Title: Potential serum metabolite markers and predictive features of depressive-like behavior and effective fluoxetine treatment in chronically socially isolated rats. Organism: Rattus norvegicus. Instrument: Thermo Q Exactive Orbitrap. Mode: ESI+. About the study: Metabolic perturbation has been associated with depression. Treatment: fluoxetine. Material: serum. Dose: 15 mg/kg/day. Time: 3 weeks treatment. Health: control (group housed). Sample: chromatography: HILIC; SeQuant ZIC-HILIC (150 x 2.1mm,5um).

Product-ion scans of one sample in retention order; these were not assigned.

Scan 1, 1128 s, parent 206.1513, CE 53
(58.0656 96) (70.0654 100) (84.0809 72) (91.9508 46) (119.0192 46) (127.8542 44)

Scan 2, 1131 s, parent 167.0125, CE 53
(84.9597 64) (89.0385 47) (90.0417 55) (126.0190 100)

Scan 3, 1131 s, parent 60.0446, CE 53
(60.0448 17) (60.0561 100) (60.0812 22)

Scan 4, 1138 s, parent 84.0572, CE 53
(53.0256 13) (56.0500 100)

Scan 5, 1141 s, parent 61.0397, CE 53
(56.0714 1) (61.0401 100)

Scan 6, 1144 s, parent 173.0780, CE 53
(52.9275 29) (75.9851 37) (86.0966 100) (91.0863 34) (106.0941 40) (173.0795 63)

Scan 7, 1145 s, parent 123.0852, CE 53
(52.0489 25) (57.0049 33) (80.0497 96) (96.0446 100)

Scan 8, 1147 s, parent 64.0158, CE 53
(62.8098 68) (64.0185 100)

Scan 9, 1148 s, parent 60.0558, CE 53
(60.0448 18) (60.0561 100) (60.0812 24)

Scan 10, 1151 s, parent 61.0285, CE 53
(55.9333 100) (59.0399 91)

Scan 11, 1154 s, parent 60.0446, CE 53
(60.0448 18) (60.0561 100) (60.0812 24)

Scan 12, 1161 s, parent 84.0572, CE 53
(56.0500 100) (66.1561 12)

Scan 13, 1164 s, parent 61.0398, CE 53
(61.0401 100) (61.0845 1)

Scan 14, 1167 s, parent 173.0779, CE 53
(73.3635 33) (86.0968 100) (108.4353 32) (163.5245 33) (173.0790 62)

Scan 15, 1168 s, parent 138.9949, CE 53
(56.9651 96) (71.7881 85) (101.0967 88) (113.4125 100)

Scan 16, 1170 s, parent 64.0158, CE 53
(51.3224 94) (60.1564 100)

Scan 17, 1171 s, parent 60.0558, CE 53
(60.0448 21) (60.0561 100) (60.0812 25)

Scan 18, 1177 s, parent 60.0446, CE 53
(60.0448 21) (60.0561 100) (60.0812 23)

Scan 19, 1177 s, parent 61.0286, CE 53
(61.0401 100) (61.0847 1)

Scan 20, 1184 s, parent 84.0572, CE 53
(56.0500 100)

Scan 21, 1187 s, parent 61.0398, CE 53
(61.0401 100) (61.0846 1)

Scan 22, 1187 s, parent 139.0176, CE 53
(50.1920 80) (51.4881 81) (56.9650 94) (67.0082 86) (69.1400 88) (70.7130 91) (82.7375 90) (124.0436 100)

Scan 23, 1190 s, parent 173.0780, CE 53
(75.9908 35) (78.9134 33) (86.0966 100) (173.0786 68)

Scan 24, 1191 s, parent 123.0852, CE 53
(80.0496 77) (96.0447 100) (110.8410 50) (115.0385 39)

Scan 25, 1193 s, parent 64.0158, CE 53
(58.5288 100) (59.9639 78)

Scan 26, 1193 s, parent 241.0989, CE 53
(90.0004 10) (127.0125 100) (128.0158 99) (223.0888 20) (241.0999 36)

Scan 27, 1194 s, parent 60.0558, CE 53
(60.0448 21) (60.0561 100) (60.0812 25)

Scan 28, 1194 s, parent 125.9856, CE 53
(62.9544 82) (80.0775 100) (91.8734 92)

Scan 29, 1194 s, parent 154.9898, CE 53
(55.7897 74) (68.7403 72) (69.4129 76) (72.9372 100)

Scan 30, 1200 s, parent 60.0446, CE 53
(60.0448 23) (60.0561 100) (60.0812 27)

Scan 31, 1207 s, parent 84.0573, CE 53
(51.9328 15) (56.0501 100)

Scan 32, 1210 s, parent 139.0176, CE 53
(51.3237 13) (53.4891 15) (56.9653 100) (58.3301 14) (67.8606 14) (72.8299 14) (90.6831 17) (103.7833 15)

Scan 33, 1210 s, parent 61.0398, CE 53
(61.0401 100) (61.0845 1)

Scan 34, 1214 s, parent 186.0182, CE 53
(53.5396 93) (60.3342 83) (60.4536 89) (61.6590 84) (65.3270 83) (65.7386 86) (157.1603 98) (166.6230 100)

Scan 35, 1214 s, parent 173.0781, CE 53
(64.2783 37) (71.4077 36) (79.5430 37) (86.0966 100) (100.7340 33) (122.1423 38)

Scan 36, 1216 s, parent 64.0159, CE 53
(56.1585 100) (64.0187 97)

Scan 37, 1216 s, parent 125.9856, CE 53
(70.0653 80) (79.9457 93) (88.9963 100)

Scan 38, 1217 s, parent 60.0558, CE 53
(60.0448 21) (60.0561 100) (60.0812 25)

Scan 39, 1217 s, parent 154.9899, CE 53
(51.1222 54) (72.9372 100) (81.1261 53) (114.0917 76) (139.3878 67)

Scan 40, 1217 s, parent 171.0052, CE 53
(55.0547 45) (57.0701 12) (72.0446 100) (89.0710 25)

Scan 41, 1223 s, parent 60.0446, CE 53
(60.0449 24) (60.0561 100) (60.0812 26)

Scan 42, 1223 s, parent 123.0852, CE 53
(80.0498 63) (81.0532 47) (83.0610 40) (96.0447 100) (97.0783 53)

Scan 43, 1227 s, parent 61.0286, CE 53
(61.0401 100) (61.0844 1)

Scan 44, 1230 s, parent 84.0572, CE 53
(56.0500 100) (69.0576 16) (69.0980 15) (75.8781 14)

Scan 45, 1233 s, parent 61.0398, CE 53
(61.0401 100) (61.0847 2)

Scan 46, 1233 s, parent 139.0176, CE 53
(53.6787 27) (56.9652 100) (68.0433 35) (72.8176 33) (73.8545 32) (85.2321 32) (103.5668 32) (104.1743 36) (108.0197 35)

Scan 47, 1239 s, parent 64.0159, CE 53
(54.2914 60) (58.4001 64) (61.7317 63) (64.0186 100)

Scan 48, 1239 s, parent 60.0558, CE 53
(60.0448 23) (60.0561 100) (60.0812 26)

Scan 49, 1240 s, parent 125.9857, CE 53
(80.0236 95) (85.9342 99) (109.9118 100)

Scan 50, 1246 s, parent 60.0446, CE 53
(60.0448 22) (60.0561 100) (60.0812 25)

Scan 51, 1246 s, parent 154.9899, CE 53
(50.8187 65) (52.9962 80) (62.1594 79) (66.7320 100) (114.5832 90) (131.5854 85)

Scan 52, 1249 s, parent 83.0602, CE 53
(56.0501 100)

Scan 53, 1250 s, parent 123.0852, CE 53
(77.0910 29) (80.0498 31) (96.0447 100) (97.0785 38)

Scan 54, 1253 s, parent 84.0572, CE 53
(56.0500 100)

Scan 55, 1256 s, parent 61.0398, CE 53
(61.0400 100)

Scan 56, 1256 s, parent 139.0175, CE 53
(52.6115 83) (52.7991 92) (56.9650 100) (57.1353 83) (61.6448 91) (63.0266 79) (69.0505 89) (126.4600 91) (137.4884 88)

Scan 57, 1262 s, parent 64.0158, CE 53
(51.2538 100)

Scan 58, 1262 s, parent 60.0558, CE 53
(60.0448 20) (60.0561 100) (60.0812 23)

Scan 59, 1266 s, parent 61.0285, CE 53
(61.0401 100) (61.0845 2)

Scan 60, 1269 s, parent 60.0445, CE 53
(60.0448 22) (60.0561 100) (60.0812 25)

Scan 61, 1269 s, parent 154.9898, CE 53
(50.9530 64) (54.2365 78) (60.6015 81) (78.2403 100) (84.6752 80) (88.8162 90) (105.7298 85) (129.0677 78)

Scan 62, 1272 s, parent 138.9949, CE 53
(59.1289 70) (84.0549 92) (91.9506 100) (107.7671 95)

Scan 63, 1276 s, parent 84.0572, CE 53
(54.9835 10) (56.0500 100) (75.9195 13)

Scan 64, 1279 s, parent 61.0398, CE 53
(61.0401 100) (61.0845 1)

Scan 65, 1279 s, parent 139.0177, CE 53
(106.6796 81) (113.3903 100) (132.3497 100)

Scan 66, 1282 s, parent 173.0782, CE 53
(86.0968 100) (99.9118 65) (130.0851 58) (144.8392 64) (173.0807 96)

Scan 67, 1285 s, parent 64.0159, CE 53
(62.0402 60) (64.0184 100)

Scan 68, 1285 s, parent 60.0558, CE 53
(60.0448 21) (60.0561 100) (60.0812 24)

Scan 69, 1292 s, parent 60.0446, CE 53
(60.0448 20) (60.0561 100) (60.0812 25)

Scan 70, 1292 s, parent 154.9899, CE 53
(55.6147 54) (72.4494 62) (72.9371 100) (73.6779 66) (75.3774 64) (107.8502 78) (111.8097 71) (116.4072 73) (129.5215 79)

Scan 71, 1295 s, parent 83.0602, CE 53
(56.0499 100)

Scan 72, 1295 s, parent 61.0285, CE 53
(61.0401 100) (61.0846 1)

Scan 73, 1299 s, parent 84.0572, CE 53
(56.0476 17) (56.0499 100)

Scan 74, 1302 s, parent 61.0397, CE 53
(61.0401 100) (61.0845 2)
